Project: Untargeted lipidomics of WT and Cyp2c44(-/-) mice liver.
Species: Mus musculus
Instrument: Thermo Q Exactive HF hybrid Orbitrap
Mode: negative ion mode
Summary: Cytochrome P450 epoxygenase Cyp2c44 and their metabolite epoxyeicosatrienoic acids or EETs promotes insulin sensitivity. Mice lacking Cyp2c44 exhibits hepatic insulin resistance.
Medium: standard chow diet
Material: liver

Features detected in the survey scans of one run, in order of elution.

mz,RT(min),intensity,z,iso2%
549.3282,1.60,2.9e5,-,-
613.2844,1.60,2.9e5,-,-
677.3395,1.60,2.7e5,-,-
425.1598,1.60,2.4e5,-,-
521.2612,1.62,1.1e6,1,-
393.2294,1.62,6.8e5,-,-
301.1666,1.62,5.2e5,-,-
229.1448,1.62,4.8e5,-,-
435.2608,1.62,4.8e5,-,-
595.2973,1.62,4.6e5,-,-
593.2817,1.62,4.0e5,-,-
369.1926,1.62,3.6e5,-,-
659.3289,1.62,3.3e5,-,-
663.3240,1.62,3.0e5,-,-
409.1641,1.64,5.3e5,-,-
455.2293,1.64,4.5e5,-,-
478.2387,1.64,4.3e5,-,-
407.1484,1.64,2.7e5,-,-
509.2954,1.64,2.5e5,-,-
511.2356,1.64,2.1e5,-,-
579.3026,1.66,7.5e5,-,-
359.2083,1.66,6.6e5,-,-
551.3079,1.66,5.1e5,-,-
347.2077,1.66,3.6e5,-,-
243.1604,1.66,3.3e5,-,-
425.2192,1.66,2.8e5,-,-
653.3406,1.66,2.6e5,-,-
451.1809,1.66,2.4e5,-,-
691.3556,1.66,2.3e5,-,-
665.3396,1.66,2.3e5,-,-
421.1637,1.66,2.2e5,-,-
399.2034,1.68,8.4e5,1,-
443.2295,1.68,8.1e5,1,-
535.2770,1.68,8.1e5,1,-
389.1981,1.68,6.5e5,-,-
211.0979,1.68,6.3e5,-,-
545.2967,1.68,3.8e5,-,-
461.2767,1.68,3.6e5,-,-
215.1292,1.68,3.3e5,-,-
467.2072,1.68,3.2e5,-,-
493.3014,1.68,2.8e5,-,-
339.1823,1.68,2.8e5,-,-
609.3495,1.68,2.6e5,-,-
446.2491,1.68,2.1e5,-,-
251.1293,1.68,2.0e5,-,-
489.2710,1.69,1.0e6,1,-
543.2630,1.69,7.8e5,-,-
515.2683,1.69,7.0e5,-,-
503.2860,1.69,5.0e5,-,-
501.2706,1.69,4.9e5,-,-
417.2501,1.69,4.8e5,-,-
269.1398,1.69,4.7e5,-,-
285.1714,1.69,4.4e5,-,-
637.3450,1.69,3.6e5,-,-
635.3290,1.69,3.5e5,-,-
361.2240,1.69,3.5e5,-,-
501.1606,1.69,3.0e5,-,-
255.1606,1.69,2.9e5,-,-
423.1441,1.69,2.9e5,-,-
625.3449,1.69,2.8e5,-,-
649.3447,1.69,2.8e5,-,-
287.1871,1.69,2.6e5,-,-
381.1931,1.69,2.6e5,-,-
297.1718,1.69,2.4e5,-,-
393.1683,1.69,2.3e5,-,-
562.2948,1.69,2.2e5,-,-
453.1918,1.69,2.2e5,-,-
235.9267,1.69,1.9e5,-,-
525.2514,1.69,1.7e5,-,-
563.3077,1.71,8.6e5,1,-
465.1981,1.71,6.9e5,-,-
457.2454,1.71,5.0e5,-,-
459.2610,1.71,4.9e5,-,-
471.2605,1.71,4.5e5,-,-
441.2137,1.71,4.5e5,-,-
565.2866,1.71,4.3e5,-,-
621.3493,1.71,4.3e5,-,-
567.3021,1.71,4.2e5,-,-
411.2034,1.71,4.2e5,-,-
239.1293,1.71,3.9e5,-,-
383.2087,1.71,3.6e5,-,-
427.2343,1.71,3.5e5,-,-
537.2920,1.71,3.4e5,-,-
607.3340,1.71,3.3e5,-,-
453.2135,1.71,3.1e5,-,-
419.2659,1.71,3.1e5,-,-
542.2670,1.71,3.1e5,-,-
651.3243,1.71,2.9e5,-,-
623.3292,1.71,2.7e5,-,-
559.3123,1.71,2.7e5,-,-
469.2441,1.71,2.7e5,-,-
365.1980,1.71,2.7e5,-,-
518.2688,1.71,2.6e5,-,-
221.1187,1.71,2.5e5,-,-
437.2182,1.71,2.4e5,-,-
675.3606,1.71,2.2e5,-,-
707.3504,1.71,2.0e5,-,-
476.2596,1.71,1.9e5,-,-
592.3035,1.71,1.9e5,-,-
621.2764,1.71,1.8e5,-,-
481.1862,1.71,1.8e5,-,-
353.1981,1.71,1.8e5,-,-
677.3755,1.71,1.8e5,-,-
401.2189,1.73,8.6e5,1,-
329.2343,1.73,6.9e5,-,-
315.1821,1.73,5.9e5,-,-
313.1206,1.73,5.6e5,-,-
403.2345,1.73,5.5e5,-,-
547.3125,1.73,5.3e5,1,-
423.2029,1.73,3.6e5,-,-
475.2917,1.73,2.6e5,-,-
329.1981,1.73,2.1e5,-,-
693.3714,1.73,2.0e5,-,-
242.1120,1.73,1.8e5,-,-
561.3288,1.73,1.7e5,-,-
538.2539,1.73,1.7e5,-,-
413.2190,1.75,8.9e5,1,-
323.1512,1.75,4.5e5,-,-
381.1334,1.75,4.1e5,-,-
345.2291,1.75,2.8e5,-,-
527.2676,1.75,2.7e5,-,-
439.1755,1.75,2.7e5,-,-
231.9321,1.75,1.7e5,-,-
467.2290,1.75,1.6e5,-,-
498.2913,1.77,1.2e6,1,-
343.2135,1.77,4.9e5,-,-
499.2736,1.77,2.7e5,-,-
517.3010,1.77,2.3e5,-,-
457.2627,1.77,2.0e5,-,-
466.1940,1.77,1.9e5,-,-
647.3654,1.77,1.3e5,-,-
253.1450,1.79,5.2e5,-,-
473.2759,1.79,4.0e5,-,-
360.1759,1.79,2.5e5,-,-
257.1763,1.79,1.5e5,-,-
335.1275,1.81,5.2e5,-,-
327.1823,1.81,3.4e5,-,-
513.2700,1.81,2.6e5,-,-
605.3547,1.81,2.1e5,-,-
665.3760,1.81,1.8e5,-,-
299.1874,1.83,1.4e6,-,-
337.1671,1.83,3.7e5,-,-
531.3184,1.83,2.3e5,-,-
524.2367,1.83,1.9e5,-,-
525.2336,1.83,1.6e5,-,-
464.2136,1.83,1.1e5,-,-
329.2345,1.85,8.3e5,1,-
385.1517,1.85,5.6e5,-,-
325.2032,1.85,5.3e5,-,-
341.1980,1.85,4.1e5,-,-
323.1875,1.85,2.3e5,-,-
531.2987,1.85,2.2e5,-,-
455.2073,1.85,1.9e5,-,-
241.1451,1.87,8.8e5,-,-
415.2159,1.87,5.3e5,-,-
493.1880,1.87,4.3e5,-,-
473.2577,1.87,3.9e5,-,-
373.2031,1.87,3.8e5,-,-
482.2251,1.87,1.8e5,-,-
472.2624,1.87,1.8e5,-,-
423.1810,1.87,1.6e5,-,-
498.2206,1.87,1.6e5,-,-
536.2367,1.87,1.2e5,-,-
508.2409,1.87,1.1e5,-,-
311.1877,1.89,3.7e5,-,-
506.2258,1.89,1.3e5,-,-
450.1992,1.89,1.2e5,-,-
497.2928,1.91,6.2e5,-,-
439.2348,1.91,6.1e5,-,-
213.1502,1.91,3.7e5,-,-
226.9667,1.91,2.6e5,-,-
533.2968,1.91,2.4e5,-,-
513.2489,1.91,1.8e5,-,-
581.2792,1.91,1.3e5,-,-
522.2213,1.91,1.3e5,-,-
271.1920,1.93,5.3e5,-,-
269.1764,1.93,4.6e5,-,-
313.2033,1.93,4.0e5,-,-
275.1507,1.93,1.4e5,-,-
596.2954,1.93,1.2e5,-,-
639.3228,1.93,1.2e5,-,-
349.2033,1.95,2.7e5,-,-
553.2490,1.95,2.6e5,1,-
547.3319,1.95,1.8e5,-,-
209.1188,1.95,1.7e5,-,-
272.9596,1.97,1.4e6,1,30
369.1566,1.97,1.2e6,-,-
386.9407,1.97,1.8e5,-,-
340.9475,1.97,1.4e5,-,-
404.1568,1.97,1.2e5,-,-
447.1891,1.99,3.6e5,-,-
207.1032,1.99,2.3e5,-,-
351.1827,1.99,1.8e5,-,-
464.1786,1.99,1.6e5,-,-
476.2495,1.99,1.5e5,-,-
251.1294,1.99,1.1e5,-,-
253.1451,2.01,1.2e6,-,-
391.2138,2.01,8.8e5,-,-
285.2079,2.01,6.8e5,-,-
373.2242,2.01,5.0e5,-,-
